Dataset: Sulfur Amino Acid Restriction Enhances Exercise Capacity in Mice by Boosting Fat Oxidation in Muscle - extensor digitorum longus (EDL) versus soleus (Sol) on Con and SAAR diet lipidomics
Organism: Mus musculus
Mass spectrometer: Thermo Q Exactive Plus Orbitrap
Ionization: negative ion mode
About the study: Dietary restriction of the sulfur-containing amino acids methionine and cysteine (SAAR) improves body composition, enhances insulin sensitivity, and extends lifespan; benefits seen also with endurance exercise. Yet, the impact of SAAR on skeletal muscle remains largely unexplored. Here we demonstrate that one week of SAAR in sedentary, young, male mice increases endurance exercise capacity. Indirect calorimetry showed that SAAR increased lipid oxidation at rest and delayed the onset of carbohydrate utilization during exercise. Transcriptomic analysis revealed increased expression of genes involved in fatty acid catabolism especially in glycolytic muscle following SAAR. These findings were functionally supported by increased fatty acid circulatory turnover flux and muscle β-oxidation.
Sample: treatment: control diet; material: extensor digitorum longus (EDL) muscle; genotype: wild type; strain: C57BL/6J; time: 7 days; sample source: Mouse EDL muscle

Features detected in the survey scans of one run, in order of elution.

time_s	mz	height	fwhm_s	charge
348	387.168	1.8e5	41	-
348	377.184	1.4e5	25	-
348	457.207	1.4e5	35	-
350	498.220	2.2e5	39	-
350	427.175	2.1e5	37	-
350	517.228	1.3e5	15	-
350	490.239	1.3e5	32	-
351	431.229	8.8e5	71	-
351	525.291	2.0e5	34	-
351	508.204	1.4e5	22	-
352	345.156	2.7e5	42	-
352	397.128	2.1e5	29	-
352	494.270	1.6e5	37	-
354	467.206	4.3e5	44	-
354	389.197	1.6e5	32	-
354	566.246	1.4e5	28	-
355	445.209	4.1e5	42	-
355	405.214	1.4e5	34	-
355	455.188	1.3e5	24	-
358	389.182	3.2e5	46	-
358	361.166	1.6e5	35	-
358	397.187	1.5e5	44	-
359	361.224	2.3e5	41	-
359	385.188	1.9e5	41	-
359	453.225	1.2e5	17	-
361	435.203	9.7e5	39	1
361	421.173	5.8e5	32	-
361	403.018	3.1e5	8	-
361	287.129	3.0e5	15	-
361	313.166	2.6e5	45	-
361	345.192	1.5e5	45	-
361	375.182	1.3e5	11	-
361	423.180	1.3e5	17	-
362	279.160	2.6e5	27	-
362	405.015	2.6e5	8	-
362	303.161	1.8e5	20	-
362	411.203	1.7e5	39	-
362	212.137	1.5e5	15	-
362	293.140	1.3e5	22	-
362	339.145	1.2e5	39	-
364	273.171	2.5e5	31	-
364	365.138	1.4e5	14	-
364	349.166	1.3e5	17	-
365	509.297	1.6e5	25	-
365	479.205	1.5e5	10	-
365	395.148	1.4e5	35	-
366	201.150	4.0e5	14	-
366	235.098	4.0e5	24	-
366	267.124	2.8e5	35	-
366	765.329	2.0e5	8	-
366	618.262	1.7e5	7	-
366	693.292	1.5e5	8	-
366	295.119	1.3e5	10	-
368	331.156	2.8e5	17	-
368	223.029	1.3e5	39	-
368	494.225	1.2e5	27	-
369	353.234	1.6e5	7	-
371	449.204	2.5e5	11	-
371	535.343	2.4e5	8	-
372	447.260	1.3e5	24	-
373	727.376	7.2e5	25	1
373	763.353	2.5e5	11	-
373	691.322	2.0e5	6	-
373	715.369	1.7e5	6	-
375	653.340	1.1e6	25	1
375	801.414	3.6e5	18	1
375	676.304	2.9e5	7	-
375	211.098	2.7e5	27	-
375	741.355	2.3e5	13	-
375	585.234	1.8e5	8	-
376	651.324	9.9e5	61	-
376	285.171	9.2e5	47	-
376	711.381	5.9e5	29	-
376	490.018	5.7e5	10	-
376	492.015	5.7e5	10	-
376	689.318	4.2e5	20	-
376	411.179	3.8e5	10	-
376	435.261	2.4e5	36	-
376	761.337	2.2e5	13	-
378	505.266	1.2e6	69	1
378	255.160	9.2e5	61	-
378	725.361	5.1e5	63	-
378	685.329	3.8e5	10	-
378	640.285	3.3e5	21	-
378	671.350	2.6e5	11	-
379	611.293	1.0e6	13	-
379	783.403	6.4e5	22	1
379	615.282	6.3e5	35	1
379	475.983	5.2e5	10	-
379	951.466	5.1e5	8	-
379	687.301	5.0e5	21	-
379	357.135	2.4e5	6	-
379	490.275	2.2e5	17	-
380	573.233	9.0e5	11	-
380	839.367	7.1e5	8	-
380	473.986	6.1e5	8	-
380	767.407	5.9e5	28	-
380	647.269	5.9e5	10	-
380	745.342	5.1e5	24	-
380	529.225	4.7e5	14	-
380	535.241	4.7e5	46	-
380	580.306	4.6e5	22	-
380	221.082	4.5e5	28	-
380	673.323	4.1e5	14	-
380	785.418	3.4e5	15	-
380	857.440	3.1e5	15	-
380	608.066	2.6e5	6	-
382	709.366	9.9e5	25	1
382	637.344	8.9e5	24	1
382	613.265	8.6e5	19	1
382	557.238	7.1e5	67	-
382	417.214	6.4e5	73	-
382	609.313	6.1e5	49	-
382	792.351	4.9e5	8	-
382	600.251	4.6e5	13	-
382	579.267	4.5e5	42	-
382	935.471	4.2e5	8	-
382	767.371	4.1e5	38	-
382	510.219	3.5e5	18	-
382	490.239	3.0e5	19	-
382	652.327	3.0e5	27	-
383	463.220	1.2e6	14	-
383	503.250	1.2e6	22	1
383	487.256	1.1e6	26	1
383	593.282	8.8e5	25	1
383	489.271	8.6e5	32	-
383	519.245	7.9e5	31	-
383	785.380	7.4e5	22	1
383	523.235	5.7e5	28	-
383	633.313	5.4e5	35	-
383	737.322	5.3e5	7	-
383	593.318	5.3e5	38	-
383	669.335	5.1e5	57	-
383	345.228	4.9e5	29	-
383	564.276	4.7e5	22	-
383	679.318	4.6e5	39	-
383	341.161	4.5e5	64	-
383	287.187	4.4e5	43	-
383	459.225	4.4e5	74	-
383	337.239	4.3e5	8	-
383	667.318	4.2e5	22	-
383	329.140	3.9e5	21	-
383	596.300	3.5e5	18	-
383	723.345	3.4e5	49	-
383	695.386	3.4e5	18	-
383	559.235	3.2e5	18	-
383	709.328	3.1e5	21	-
383	441.213	3.0e5	18	-
385	453.190	1.2e6	10	-
385	567.302	1.1e6	18	1
385	499.196	1.1e6	11	-
385	563.307	9.4e5	28	1
385	399.239	8.0e5	40	-
385	427.234	7.3e5	28	-
385	823.372	7.1e5	10	-
385	663.285	6.5e5	11	-
385	649.308	5.2e5	33	-
385	677.376	5.0e5	26	-
385	526.215	4.7e5	10	-
385	327.182	4.5e5	59	-
385	621.350	4.1e5	32	-
385	635.291	4.1e5	26	-
385	599.287	4.1e5	35	-
385	642.299	4.1e5	43	-
385	631.370	3.8e5	6	-
385	501.193	3.6e5	7	-
385	531.243	3.2e5	26	-
385	839.428	3.2e5	14	-
385	531.317	3.0e5	12	-
385	329.161	3.0e5	45	-
385	535.312	2.7e5	7	-
386	519.282	1.2e6	33	-
386	619.334	8.8e5	29	-
386	539.227	8.2e5	24	-
386	283.155	7.4e5	66	-
386	693.371	7.2e5	26	1
386	671.307	7.0e5	22	-
386	585.311	6.8e5	8	-
386	795.439	6.8e5	11	-
386	744.121	6.7e5	8	-
386	742.123	6.4e5	7	-
386	566.246	3.8e5	14	-
386	271.155	3.7e5	74	-
386	455.188	3.6e5	8	-
386	727.337	3.6e5	15	-
386	653.299	3.6e5	33	-
386	393.229	3.1e5	7	-
386	361.142	2.9e5	6	-
387	711.344	1.1e6	21	1
387	227.129	8.8e5	33	-
387	702.319	8.8e5	15	1
387	597.270	7.7e5	22	-
387	286.145	7.2e5	8	-
387	541.243	6.8e5	68	-
387	619.296	6.3e5	33	-
387	545.260	6.2e5	28	-
387	257.140	5.6e5	50	-
387	597.312	5.2e5	22	-
387	547.311	5.2e5	37	-
387	551.306	5.2e5	32	-
387	559.276	5.1e5	36	-
387	573.292	5.0e5	36	-
387	605.281	4.9e5	36	-
387	631.276	4.9e5	57	-
387	505.230	4.6e5	35	-
387	547.253	4.6e5	7	-
387	299.150	3.7e5	75	-
387	529.242	3.5e5	17	-
387	859.417	3.4e5	17	-
387	825.376	3.3e5	8	-
387	403.234	3.0e5	47	-
389	459.261	9.0e5	32	-
389	670.084	9.0e5	10	-
389	721.402	8.4e5	11	-
389	517.302	6.6e5	38	-
389	693.334	6.1e5	32	-
389	776.356	4.6e5	8	-
389	723.381	4.5e5	42	-
389	485.240	4.2e5	32	-
389	387.239	4.1e5	33	-
389	553.246	4.0e5	11	-
389	625.342	4.0e5	25	-
389	463.257	3.8e5	22	-
389	415.198	3.5e5	64	-
389	475.219	3.4e5	63	-
389	669.291	3.1e5	28	-
389	501.234	3.0e5	28	-
389	595.256	2.7e5	22	-
390	313.202	1.1e6	36	-
390	668.086	8.2e5	10	-
390	323.150	7.6e5	18	-
390	561.256	4.5e5	25	-
390	355.177	4.4e5	36	-
390	399.203	4.3e5	46	-
390	249.113	4.3e5	29	-
390	771.360	4.2e5	33	-
390	270.179	3.8e5	24	-
390	604.263	3.6e5	11	-
390	337.166	3.5e5	46	-
390	520.285	3.3e5	11	-
390	841.444	3.2e5	22	-
391	517.266	1.2e6	29	-
391	523.276	1.0e6	19	-
391	425.159	7.3e5	11	-
391	845.437	7.2e5	19	-
391	761.398	7.2e5	10	-
391	383.172	6.7e5	8	-
391	575.271	4.7e5	32	-
391	371.208	4.5e5	67	-
391	265.108	4.3e5	10	-
391	429.214	4.0e5	74	-
391	603.338	4.0e5	32	-
391	221.118	3.6e5	10	-
391	809.380	3.4e5	36	-
391	577.323	3.2e5	47	-
391	527.285	3.1e5	18	-
391	569.239	3.0e5	21	-
393	561.292	1.2e6	32	1
393	489.235	1.2e6	26	-
393	355.213	9.1e5	33	-
393	351.182	7.4e5	22	-
393	267.160	7.1e5	40	-
393	477.271	6.2e5	36	-
393	473.217	5.9e5	11	-
393	991.497	5.3e5	12	-
393	267.124	4.9e5	18	-
393	479.251	4.8e5	8	-
393	237.113	4.7e5	10	-
393	325.145	4.7e5	7	-
393	425.219	4.2e5	44	-
393	617.317	4.1e5	39	-
393	417.250	4.0e5	39	-
393	765.392	3.8e5	39	-
393	367.177	3.4e5	25	-
393	620.337	2.8e5	24	-
394	917.460	1.3e6	14	1
394	628.283	1.2e6	15	1
394	223.029	9.2e5	10	-
394	445.245	8.9e5	22	-
394	383.244	7.6e5	61	-
394	457.245	7.0e5	35	-
394	419.230	6.5e5	19	-
394	507.281	6.3e5	31	-
394	409.224	6.3e5	32	-
394	589.286	6.0e5	35	-
394	415.234	6.0e5	81	-
394	443.229	5.2e5	33	-
394	429.250	5.2e5	43	-
394	707.350	4.5e5	42	-
394	359.208	4.5e5	31	-
394	829.442	4.2e5	25	-
394	581.316	4.1e5	10	-
394	286.211	4.0e5	21	-
394	569.316	3.9e5	7	-
394	511.254	3.9e5	11	-
394	333.171	3.9e5	47	-
394	639.283	3.8e5	32	-
394	557.297	3.5e5	43	-
394	675.361	3.5e5	29	-
394	575.343	3.2e5	31	-
394	461.277	3.1e5	35	-
394	515.323	3.0e5	57	-
394	821.355	2.7e5	10	-
396	554.246	1.3e6	10	-
396	275.166	1.0e6	11	-
396	411.239	9.5e5	29	-
396	697.328	9.0e5	22	1
396	339.218	8.7e5	54	-
396	311.169	8.5e5	7	-
396	733.343	8.2e5	14	-
396	341.197	8.0e5	46	-
396	265.148	6.5e5	7	-
396	471.260	6.4e5	43	-
396	449.240	6.2e5	19	-
396	529.265	5.9e5	31	-
396	421.226	5.8e5	7	-
396	479.215	5.8e5	6	-
396	413.219	5.7e5	38	-
396	686.326	5.7e5	28	-
396	739.375	5.7e5	39	-
396	503.287	5.6e5	43	-
396	297.153	5.3e5	7	-
396	735.343	5.2e5	31	-
396	379.177	5.0e5	25	-
396	559.313	4.8e5	42	-
396	647.365	4.7e5	47	-
396	687.361	4.6e5	10	-
396	433.246	4.6e5	32	-
396	501.308	4.5e5	50	-
396	513.269	4.4e5	42	-
396	401.219	4.3e5	80	-
396	219.103	4.2e5	7	-
396	716.336	3.9e5	40	-
396	485.217	3.6e5	12	-
396	781.387	3.2e5	40	-
396	543.258	2.8e5	19	-
397	496.204	1.2e6	8	-
397	681.370	1.0e6	32	1
397	901.466	8.9e5	14	1
397	747.321	8.0e5	14	-
397	365.197	7.9e5	40	-
397	265.181	7.5e5	21	-
397	545.297	7.3e5	35	-
397	879.398	7.1e5	11	-
397	325.185	6.4e5	7	-
397	443.266	6.3e5	42	-
397	587.306	6.2e5	25	-
397	612.289	5.8e5	32	-
397	647.329	5.7e5	43	-
397	421.245	5.6e5	24	-
397	385.224	5.5e5	39	-
397	975.503	5.4e5	12	-
397	485.276	5.3e5	39	-
397	610.273	5.0e5	26	-
397	473.276	5.0e5	50	-
397	383.208	4.6e5	44	-
397	529.302	4.3e5	46	-
397	401.255	4.3e5	54	-
397	387.203	4.2e5	71	-
397	395.208	4.0e5	29	-
397	499.255	3.8e5	35	-
397	717.348	3.8e5	7	-
397	793.386	3.8e5	29	-
397	339.200	3.7e5	7	-
397	594.050	3.6e5	6	-
397	518.269	3.5e5	11	-
397	483.260	3.5e5	31	-
397	645.311	3.5e5	32	-
397	700.304	3.4e5	11	-
397	487.292	3.3e5	54	-
397	453.250	3.2e5	29	-
397	455.229	3.1e5	49	-
397	293.140	3.1e5	14	-
397	243.124	2.7e5	15	-
398	805.363	1.3e6	14	1
398	755.370	1.3e6	12	1
398	607.334	1.2e6	33	1
398	295.192	9.5e5	25	-
398	641.297	9.2e5	32	-
398	511.232	8.8e5	15	1
398	589.323	8.2e5	38	-
398	663.360	8.0e5	40	1
398	737.397	7.8e5	33	-
398	755.407	7.3e5	29	-
398	501.271	7.1e5	36	-
398	357.192	6.9e5	71	-
398	515.286	6.2e5	39	-
398	661.345	5.7e5	26	-
398	313.166	5.2e5	24	-
398	643.311	5.0e5	32	-
398	699.337	5.0e5	29	-
398	525.212	5.0e5	24	-
398	499.292	4.9e5	44	-
398	666.342	4.4e5	43	-
398	691.356	4.4e5	39	-
398	809.418	4.3e5	47	-
398	381.193	4.3e5	40	-
398	476.260	4.3e5	11	-
398	753.355	4.1e5	15	-
398	329.197	3.8e5	31	-
